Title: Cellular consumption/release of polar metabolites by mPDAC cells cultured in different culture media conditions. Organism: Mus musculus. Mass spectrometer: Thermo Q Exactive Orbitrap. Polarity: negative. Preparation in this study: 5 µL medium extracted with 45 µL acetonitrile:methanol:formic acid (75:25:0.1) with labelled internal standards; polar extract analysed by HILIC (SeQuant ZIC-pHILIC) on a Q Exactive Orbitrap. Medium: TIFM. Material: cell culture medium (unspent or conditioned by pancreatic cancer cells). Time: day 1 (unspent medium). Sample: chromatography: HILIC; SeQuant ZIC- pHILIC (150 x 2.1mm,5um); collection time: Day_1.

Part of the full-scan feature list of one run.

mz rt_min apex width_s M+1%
96.986 14.01 8.3e4 95 10
185.092 14.01 2.8e4 18 -
159.500 14.01 2.2e4 11 -
136.938 14.03 3.3e4 35 -
237.952 14.05 4.3e4 64 -
236.955 14.07 5.9e4 70 28
314.933 14.07 2.6e4 29 -
151.120 14.09 1.5e5 21 -
391.911 14.09 2.2e4 100 -
235.923 14.09 2.1e4 27 -
136.045 14.11 7.1e4 23 -
325.086 14.11 4.3e4 18 -
115.005 14.11 3.9e4 22 -
104.004 14.11 3.7e4 12 -
154.063 14.11 3.3e4 24 -
189.079 14.11 2.3e4 28 -
553.777 14.11 2.2e4 5 -
146.103 14.13 6.3e4 17 -
175.956 14.13 3.6e4 61 -
294.891 14.13 2.2e4 123 -
397.044 14.15 3.6e4 19 -
229.082 14.15 3.3e4 19 -
423.987 14.15 3.2e4 7 -
241.088 14.15 2.4e4 17 -
159.552 14.15 2.0e4 10 -
94.972 14.17 3.0e4 23 -
553.792 14.17 2.0e4 8 -
124.008 14.19 9.3e4 75 -
662.399 14.19 2.3e4 5 -
116.036 14.19 2.2e4 69 -
138.021 14.19 2.0e4 65 -
94.994 14.21 1.2e5 5 -
865.172 14.21 2.2e4 23 -
159.496 14.23 3.5e4 31 -
211.933 14.25 2.4e4 29 -
172.972 14.27 6.3e4 23 -
77.015 14.27 5.2e4 50 -
364.892 14.27 2.3e4 29 -
350.364 14.27 1.9e4 44 -
423.943 14.29 3.1e4 38 -
414.879 14.29 2.7e4 16 -
334.971 14.29 2.5e4 5 -
414.848 14.29 2.3e4 23 -
753.681 14.29 2.1e4 10 -
204.915 14.29 1.9e4 80 -
209.011 14.31 2.7e4 12 -
423.953 14.31 2.7e4 7 -
423.938 14.31 2.6e4 29 -
135.946 14.33 5.9e4 20 -
272.924 14.33 2.2e4 14 -
94.994 14.35 1.3e5 8 -
104.004 14.35 3.7e4 12 -
562.862 14.35 2.5e4 13 -
123.990 14.35 2.3e4 16 -
362.061 14.35 2.0e4 15 -
484.883 14.37 6.4e4 20 35
288.911 14.37 6.3e4 68 -
115.004 14.37 3.4e4 12 -
407.905 14.37 2.8e4 22 -
340.994 14.37 2.2e4 15 -
662.394 14.37 2.1e4 6 -
753.666 14.37 1.9e4 10 -
423.987 14.39 3.5e4 10 -
159.492 14.39 3.5e4 11 -
325.187 14.39 2.4e4 14 -
170.084 14.39 2.1e4 123 -
164.037 14.39 2.1e4 62 -
337.901 14.39 2.0e4 28 -
412.095 14.39 2.0e4 19 -
107.935 14.39 1.9e4 37 -
118.052 14.41 2.0e4 6 -
172.966 14.43 5.0e4 19 -
163.989 14.45 2.2e4 60 -
392.866 14.45 1.9e4 65 -
172.971 14.53 7.0e4 5 -
112.041 14.55 2.5e4 10 -
115.005 14.57 4.0e4 14 -
353.093 14.57 2.1e4 13 -
381.241 14.59 4.2e4 14 -
423.935 14.59 2.4e4 59 -
172.967 14.61 6.5e4 19 -
307.073 14.61 3.7e4 25 -
408.668 14.61 2.5e4 54 -
130.088 14.61 2.3e4 24 -
523.372 14.61 2.1e4 34 -
201.108 14.63 1.5e5 21 -
136.100 14.63 1.3e5 21 -
241.101 14.63 5.7e4 18 -
94.972 14.63 5.3e4 13 -
173.106 14.63 5.2e4 19 -
172.937 14.63 2.9e4 8 -
285.091 14.63 2.9e4 26 -
94.994 14.65 1.4e5 8 -
180.123 14.65 4.2e4 18 -
263.109 14.65 4.0e4 25 -
256.238 14.65 2.4e4 31 -
359.259 14.65 2.3e4 17 -
136.937 14.67 3.9e4 16 -
178.123 14.69 1.1e5 19 -
215.965 14.69 2.7e4 47 -
637.955 14.71 2.8e4 12 -
865.185 14.71 1.9e4 23 -
115.005 14.73 3.4e4 10 -
172.983 14.73 2.9e4 19 -
162.099 14.73 2.0e4 17 -
340.972 14.73 1.9e4 13 -
136.045 14.75 4.7e4 39 -
104.004 14.75 3.6e4 24 -
637.967 14.75 3.1e4 16 -
335.011 14.75 1.9e4 7 -
172.953 14.77 6.4e4 10 -
662.397 14.79 2.1e4 28 -
94.993 14.81 1.3e5 4 -
194.898 14.85 4.0e4 11 -
115.004 14.87 4.1e4 6 -
423.947 14.89 2.3e4 10 -
77.970 14.89 2.1e4 99 -
99.926 14.95 2.2e4 23 -
337.901 14.95 1.9e4 6 -
94.994 14.97 1.5e5 5 -
194.898 14.97 4.5e4 19 -
194.915 14.97 3.8e4 58 -
159.492 15.01 3.5e4 23 -
348.869 15.01 2.6e4 29 -
137.988 15.01 2.0e4 58 -
94.994 15.03 1.5e5 12 -
193.913 15.03 1.9e4 51 -
668.069 15.09 2.3e4 11 -
463.889 15.09 1.9e4 11 -
104.005 15.11 4.6e4 65 -
115.005 15.13 3.9e4 23 -
274.890 15.13 2.4e4 40 -
99.926 15.15 2.6e4 41 -
159.552 15.15 1.9e4 53 -
290.896 15.19 1.4e5 71 -
172.967 15.19 4.0e4 30 -
662.403 15.19 2.2e4 13 -
197.912 15.19 2.0e4 24 -
114.935 15.21 1.0e5 66 -
122.969 15.21 6.9e4 167 -
194.898 15.21 5.1e4 27 -
506.818 15.21 2.1e4 31 -
94.978 15.23 1.0e5 17 -
246.932 15.23 2.2e4 33 -
260.931 15.23 2.1e4 50 -
116.925 15.23 2.1e4 21 -
423.958 15.25 3.4e4 7 -
334.980 15.25 2.4e4 5 -
865.183 15.25 2.3e4 34 -
94.994 15.27 1.7e5 9 -
351.863 15.27 7.4e4 49 -
118.928 15.27 6.4e4 57 -
94.972 15.27 5.3e4 5 -
428.841 15.27 5.2e4 61 -
291.896 15.27 4.3e4 49 -
159.495 15.27 3.7e4 27 -
277.967 15.27 2.1e4 13 -
140.073 15.27 2.0e4 16 -
350.360 15.27 2.0e4 42 -
352.861 15.29 4.2e4 51 -
446.852 15.29 4.1e4 56 -
498.832 15.29 2.0e4 29 -
176.896 15.31 3.7e4 64 -
275.882 15.31 3.1e4 38 -
270.891 15.33 8.0e4 56 -
368.874 15.33 5.7e4 60 38
143.917 15.33 5.3e4 68 -
273.885 15.35 2.5e5 61 -
274.883 15.35 1.2e5 63 -
420.858 15.37 2.0e4 11 -
88.989 15.39 2.1e4 42 -
136.045 15.41 3.5e4 6 -
637.970 15.41 2.9e4 26 -
335.008 15.41 2.0e4 7 -
350.864 15.43 2.4e5 62 -
194.917 15.43 5.7e4 52 -
94.972 15.43 4.4e4 7 -
197.905 15.43 3.8e4 48 -
423.992 15.43 2.7e4 6 -
196.912 15.45 9.1e4 52 -
94.990 15.45 5.6e4 7 -
115.005 15.45 3.5e4 13 -
159.894 15.45 2.3e4 16 -
159.492 15.47 3.8e4 13 -
429.841 15.47 2.1e4 78 -
463.897 15.47 2.0e4 12 -
464.184 15.47 1.9e4 11 -
668.085 15.47 1.9e4 13 -
94.994 15.49 1.8e5 13 -
172.952 15.49 4.1e4 45 -
91.023 15.49 2.2e4 88 -
112.938 15.51 1.0e5 16 -
297.920 15.51 2.1e4 71 -
94.972 15.53 3.3e4 29 -
334.979 15.55 2.2e4 10 -
294.891 15.57 1.9e4 17 -
865.169 15.59 2.0e4 21 -
115.005 15.63 3.8e4 7 -
334.971 15.65 2.2e4 6 -
337.901 15.67 2.1e4 81 -
94.990 15.70 5.8e4 19 -
523.382 15.72 1.9e4 24 -
94.973 15.76 4.2e4 18 -
138.021 15.76 2.2e4 17 -
127.012 15.78 2.2e4 24 -
563.861 15.86 2.1e4 56 -
94.978 15.88 9.7e4 35 -
260.876 15.88 5.1e4 15 -
94.968 15.88 2.1e4 21 -
238.894 15.90 2.2e5 18 -
318.861 15.90 4.8e4 18 -
115.005 15.90 3.8e4 17 -
159.490 15.92 3.3e4 10 -
423.934 15.92 1.9e4 30 -
865.181 15.94 2.4e4 19 -
94.994 15.96 1.9e5 16 -
172.952 15.98 4.2e4 29 -
104.004 16.00 4.1e4 17 -
140.073 16.00 2.1e4 43 -
115.005 16.04 3.5e4 7 -
159.498 16.06 3.5e4 9 -
297.920 16.10 2.5e4 18 -
335.006 16.10 2.0e4 7 -
172.952 16.18 4.2e4 21 -
376.894 16.20 2.1e4 13 -
159.493 16.22 3.2e4 11 -
637.965 16.22 3.1e4 15 -
334.987 16.22 2.2e4 10 -
159.496 16.24 3.7e4 36 -
423.958 16.28 2.8e4 6 -
362.061 16.32 1.9e4 28 -
94.994 16.34 2.4e5 13 -
94.973 16.34 4.2e4 15 -
94.994 16.44 2.0e5 6 -
